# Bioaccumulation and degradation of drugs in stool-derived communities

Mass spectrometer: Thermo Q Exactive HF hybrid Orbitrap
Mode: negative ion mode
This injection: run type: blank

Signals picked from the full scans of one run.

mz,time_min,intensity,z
127.0253,2.22,2.1e5,-
242.8522,2.22,9.1e4,-
322.7753,2.22,7.6e4,-
321.9037,2.22,5.9e4,-
145.8615,2.22,4.0e4,-
164.8737,2.22,2.2e5,-
319.8272,2.22,1.2e5,-
169.0864,2.22,7.6e4,-
183.8478,2.22,6.5e4,-
318.8303,2.22,5.5e4,-
157.0865,2.22,5.4e4,-
159.8447,2.23,2.0e5,-
263.8896,2.23,1.9e5,-
203.7987,2.23,1.7e5,-
199.8558,2.23,1.5e5,-
301.8632,2.23,1.4e5,-
209.8335,2.23,1.4e5,-
215.8682,2.23,1.3e5,-
296.7438,2.23,1.3e5,-
128.9982,2.23,1.2e5,-
127.8694,2.23,1.2e5,-
220.7975,2.23,1.2e5,-
154.9275,2.23,1.0e5,-
118.0403,2.23,7.6e4,-
159.8781,2.23,5.9e4,-
236.8627,2.23,5.7e4,-
310.7496,2.23,5.0e4,-
346.6706,2.24,2.1e5,-
164.7955,2.24,1.9e5,-
108.9011,2.24,1.7e5,-
221.9027,2.24,1.6e5,-
125.8724,2.24,1.5e5,-
298.7408,2.24,1.5e5,-
290.7091,2.24,1.4e5,-
348.6677,2.24,1.3e5,-
199.7512,2.24,1.3e5,-
344.6737,2.24,1.2e5,-
179.8400,2.24,1.2e5,-
70.9451,2.24,1.0e5,-
96.9212,2.24,9.9e4,-
187.0971,2.24,8.1e4,-
63.9552,2.24,7.8e4,-
217.8654,2.24,7.6e4,-
64.4544,2.24,7.3e4,-
299.9192,2.24,7.2e4,-
64.4554,2.24,7.1e4,-
72.9422,2.24,7.1e4,-
63.9561,2.24,6.8e4,-
80.9740,2.24,6.0e4,-
331.8072,2.24,5.0e4,-
288.7119,2.24,2.2e5,-
164.7981,2.24,1.9e5,-
267.8482,2.24,1.8e5,-
110.8982,2.24,1.2e5,-
184.8762,2.24,1.1e5,-
119.9462,2.24,9.0e4,-
199.7549,2.24,8.8e4,-
222.8422,2.24,8.8e4,-
218.8004,2.24,8.3e4,-
161.4165,2.24,7.1e4,-
160.2697,2.24,6.7e4,-
163.4243,2.24,6.1e4,-
250.1448,2.24,5.7e4,-
224.8390,2.24,5.4e4,-
223.9000,2.24,4.7e4,-
308.7695,2.25,2.0e5,-
306.7726,2.25,1.9e5,-
174.8643,2.25,1.7e5,-
316.8012,2.25,1.2e5,-
366.7284,2.25,1.1e5,-
318.7984,2.25,9.0e4,-
130.9567,2.25,7.5e4,-
310.7665,2.25,6.8e4,-
173.8676,2.25,4.5e4,-
366.7840,2.26,1.7e5,-
320.7784,2.26,1.5e5,-
368.7810,2.26,1.2e5,-
168.8749,2.26,1.2e5,-
130.8744,2.26,1.0e5,-
242.8524,2.26,9.4e4,-
90.9875,2.26,9.2e4,-
186.8651,2.26,7.3e4,-
139.8721,2.26,6.3e4,-
145.0864,2.26,4.1e4,-
138.9061,2.26,2.1e5,-
265.8775,2.26,1.4e5,-
92.9191,2.26,1.4e5,-
220.8530,2.26,1.3e5,-
222.8498,2.26,1.1e5,-
232.8787,2.26,8.1e4,-
189.9056,2.26,6.3e4,-
375.8448,2.26,6.0e4,-
181.8994,2.26,4.4e4,-
230.8820,2.27,2.0e5,-
398.7946,2.27,1.1e5,-
102.9560,2.27,8.4e4,-
264.9474,2.27,6.3e4,-
223.0197,2.27,5.7e4,-
291.0077,2.27,4.1e4,-
142.9810,2.28,7.6e4,-
